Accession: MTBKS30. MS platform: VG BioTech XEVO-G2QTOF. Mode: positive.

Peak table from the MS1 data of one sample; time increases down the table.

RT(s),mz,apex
295,650.182,4.2e2
295,610.163,4.3e2
295,531.226,3.9e2
295,191.143,9.0e2
295,439.197,7.6e2
295,581.206,4.7e2
295,527.185,4.6e2
296,618.243,4.9e2
296,545.212,3.8e2
296,449.105,4.9e2
296,545.190,3.7e2
296,495.199,3.7e2
297,513.215,4.3e2
297,649.223,7.1e2
297,527.193,6.7e2
297,163.040,5.8e2
297,128.951,3.5e2
297,169.978,4.6e2
297,511.204,4.7e2
298,629.179,3.6e2
298,621.273,5.9e2
298,648.203,5.2e2
298,649.212,3.6e2
299,110.020,5.9e2
299,186.957,3.7e2
299,622.261,3.7e2
299,836.282,3.6e2
299,449.111,4.9e2
300,449.105,5.2e2
300,493.185,3.5e2
300,565.166,4.2e2
300,529.205,6.1e2
300,628.171,9.6e2
300,591.156,3.7e2
300,511.196,7.1e2
300,613.193,3.5e2
300,610.144,4.3e2
300,533.185,3.6e2
301,761.151,3.5e2
301,611.162,3.5e2
301,497.220,3.4e2
301,1169.328,7.6e2
301,834.260,3.4e2
301,778.262,8.6e2
301,1170.369,7.2e2
301,613.197,3.5e2
301,565.173,3.9e2
302,610.165,8.2e2
302,761.126,3.8e2
302,1266.338,3.5e2
302,628.168,8.4e2
302,547.196,5.8e2
302,209.153,3.5e2
302,763.130,6.1e2
302,1152.381,4.9e2
302,1252.336,4.4e2
302,563.190,3.8e2
302,1072.383,3.7e2
302,530.208,4.2e2
302,1071.405,3.7e2
303,589.136,9.2e2
303,628.178,5.2e2
303,463.171,4.4e2
303,778.248,4.0e2
303,1053.379,3.8e2
303,581.206,5.9e2
303,511.202,5.3e2
303,586.246,3.7e2
303,595.178,4.1e2
303,1071.368,3.7e2
303,481.196,7.7e2
303,1053.396,3.4e2
303,463.176,5.1e2
303,666.186,8.4e2
303,1154.359,3.7e2
304,1071.392,4.7e2
304,482.184,3.6e2
304,725.377,7.2e2
304,1152.325,6.9e2
305,243.103,9.2e2
305,547.209,6.9e2
305,158.962,4.6e2
305,195.138,3.9e2
305,610.154,8.1e2
305,481.181,7.3e2
305,515.234,4.8e2
305,479.206,7.5e2
305,763.138,5.5e2
305,539.217,4.1e2
305,596.191,9.8e2
305,542.280,6.0e2
305,449.108,3.7e2
305,546.194,3.5e2
305,542.272,5.2e2
305,749.305,4.1e2
306,243.101,7.4e2
306,1134.331,3.8e2
306,749.292,3.6e2
306,578.181,3.5e2
306,649.191,5.3e2
306,515.227,8.9e2
306,529.208,5.1e2
306,1249.298,6.6e2
306,521.195,5.1e2
306,499.222,4.9e2
306,597.194,3.5e2
306,1134.346,8.2e2
306,637.175,9.6e2
306,638.191,3.5e2
307,479.211,6.4e2
307,577.173,4.9e2
307,596.180,3.8e2
307,1005.399,3.4e2
307,1257.368,5.2e2
307,1135.347,4.4e2
307,579.181,4.2e2
307,163.036,3.8e2
307,1231.294,3.7e2
307,1256.409,4.5e2
307,637.182,9.5e2
307,1121.388,4.6e2
307,512.197,4.0e2
307,1256.369,9.0e2
307,521.202,5.5e2
307,483.196,4.5e2
308,550.199,4.7e2
308,111.020,3.6e2
308,591.153,4.7e2
308,464.180,4.2e2
308,1116.307,1.0e3
308,539.217,7.2e2
308,634.215,4.1e2
308,637.169,4.1e2
308,665.120,3.5e2
308,1135.331,3.9e2
308,550.209,9.6e2
308,551.223,3.7e2
308,539.199,6.4e2
308,512.192,7.6e2
308,333.100,5.1e2
308,509.127,7.4e2
308,1089.370,5.9e2
308,614.213,3.9e2
308,554.240,3.7e2
309,1090.388,5.1e2
309,1118.332,3.8e2
309,1020.383,3.6e2
309,1020.339,3.5e2
309,1089.353,4.5e2
309,670.218,5.4e2
309,551.221,3.9e2
309,439.134,3.6e2
309,761.131,4.2e2
309,1091.389,3.7e2
309,473.161,3.9e2
310,465.225,3.7e2
310,379.101,4.1e2
310,1117.316,6.9e2
310,1133.353,5.5e2
310,598.232,4.9e2
310,582.206,4.9e2
310,497.217,4.1e2
310,1089.377,1.0e3
310,483.200,5.2e2
310,483.235,3.4e2
310,643.194,4.9e2
310,626.272,8.7e2
310,314.139,5.2e2
310,333.101,3.7e2
310,613.214,3.5e2
311,566.200,4.8e2
311,527.208,4.2e2
311,493.188,1.0e3
311,1116.346,4.3e2
311,633.239,3.6e2
311,463.166,5.9e2
311,1116.299,5.5e2
311,550.197,4.3e2
311,664.115,3.5e2
311,581.220,4.7e2
311,723.337,4.4e2
311,581.209,7.8e2
311,626.254,6.1e2
311,537.213,5.8e2
311,1117.306,3.6e2
311,646.248,6.8e2
312,623.146,1.0e3
312,1019.351,8.2e2
312,493.167,4.2e2
312,543.188,4.1e2
312,509.133,3.8e2
312,763.127,3.7e2
312,625.158,4.2e2
312,111.020,4.1e2
312,724.380,5.3e2
312,439.287,5.9e2
312,611.181,5.4e2
313,1213.278,3.8e2
314,512.188,7.2e2
314,554.244,7.1e2
